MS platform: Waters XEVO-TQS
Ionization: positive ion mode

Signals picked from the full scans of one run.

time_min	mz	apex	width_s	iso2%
2.23	60.100	2.9e7	16	-
2.23	60.292	2.6e7	16	-
2.23	59.587	2.1e7	16	-
2.23	162.056	1.6e7	35	-
2.23	58.499	1.4e7	16	-
2.23	161.927	1.4e7	63	-
2.23	145.533	1.2e7	16	-
2.23	161.543	1.1e7	16	-
2.23	163.913	7.5e6	67	-
2.23	56.129	6.8e6	14	-
2.23	55.809	6.7e6	16	-
2.23	145.661	6.6e6	18	-
2.23	55.937	6.5e6	14	-
2.23	162.504	6.3e6	16	-
2.23	143.292	5.7e6	35	-
2.23	145.853	5.5e6	39	-
2.23	234.354	5.3e6	37	-
2.23	270.277	5.3e6	63	-
2.23	55.552	4.6e6	10	-
2.23	164.425	3.3e6	33	-
2.23	147.839	3.3e6	67	-
2.23	197.213	3.2e6	10	-
2.23	150.272	3.1e6	14	-
2.23	237.812	2.9e6	22	-
2.26	145.341	6.6e7	18	-
2.26	180.947	3.6e7	194	-
2.26	181.011	3.6e7	196	-
2.26	58.819	3.4e7	14	-
2.26	146.558	3.4e7	80	-
2.26	147.262	3.3e7	20	-
2.26	59.715	2.5e7	14	-
2.26	181.459	2.0e7	16	-
2.26	179.538	1.7e7	14	-
2.26	181.523	1.3e7	14	-
2.26	146.366	1.2e7	18	-
2.26	179.602	1.0e7	14	-
2.26	144.316	9.9e6	14	-
2.26	146.238	8.7e6	16	-
2.26	146.302	8.6e6	16	-
2.26	181.587	8.3e6	16	-
2.26	161.479	7.9e6	37	-
2.26	163.977	7.7e6	63	-
2.26	146.174	7.3e6	18	-
2.26	180.307	7.3e6	14	-
2.26	164.233	7.1e6	41	-
2.26	178.386	6.9e6	12	-
2.26	179.922	6.5e6	22	-
2.26	234.290	6.4e6	65	-
2.26	145.725	6.3e6	41	-
2.26	163.785	6.2e6	39	-
2.26	164.297	6.1e6	41	-
2.26	55.681	5.9e6	12	-
2.26	144.188	5.7e6	16	-
2.26	163.528	5.5e6	16	-
2.26	161.415	4.6e6	37	-
2.26	236.339	4.4e6	41	-
2.26	234.418	4.4e6	59	-
2.26	222.315	4.0e6	10	-
2.26	111.399	4.0e6	10	-
2.26	82.964	3.7e6	10	-
2.26	147.583	3.6e6	14	-
2.26	279.562	3.4e6	33	-
2.26	163.464	3.3e6	31	-
2.26	143.996	3.1e6	10	-
2.26	284.813	2.9e6	16	-
2.26	189.016	2.8e6	33	-
2.26	149.888	2.8e6	14	-
2.26	183.765	2.6e6	16	-
2.26	148.031	2.4e6	20	-
2.29	145.277	7.6e7	20	-
2.29	147.070	4.2e7	59	-
2.29	59.139	3.9e7	14	-
2.29	59.011	3.8e7	14	-
2.29	58.883	3.3e7	16	-
2.29	181.267	3.2e7	194	-
2.29	59.331	3.1e7	14	-
2.29	59.267	3.0e7	14	-
2.29	58.691	3.0e7	14	-
2.29	59.844	3.0e7	14	-
2.29	147.326	2.8e7	18	-
2.29	59.972	2.8e7	16	-
2.29	60.164	2.6e7	14	-
2.29	60.228	2.3e7	14	-
2.29	58.627	2.3e7	16	-
2.29	58.563	2.1e7	14	-
2.29	144.381	2.0e7	20	-
2.29	60.356	1.8e7	14	-
2.29	147.454	1.3e7	14	-
2.29	60.420	9.2e6	12	-
2.29	147.519	7.4e6	14	-
2.29	55.745	7.3e6	18	-
2.29	128.306	7.1e6	16	-
2.29	146.110	7.0e6	16	-
2.29	58.370	5.9e6	10	-
2.29	56.321	5.4e6	12	-
2.29	179.730	5.1e6	18	-
2.29	58.306	4.3e6	10	-
2.29	127.666	4.0e6	65	-
2.29	60.484	3.8e6	10	-
2.29	189.272	3.8e6	18	-
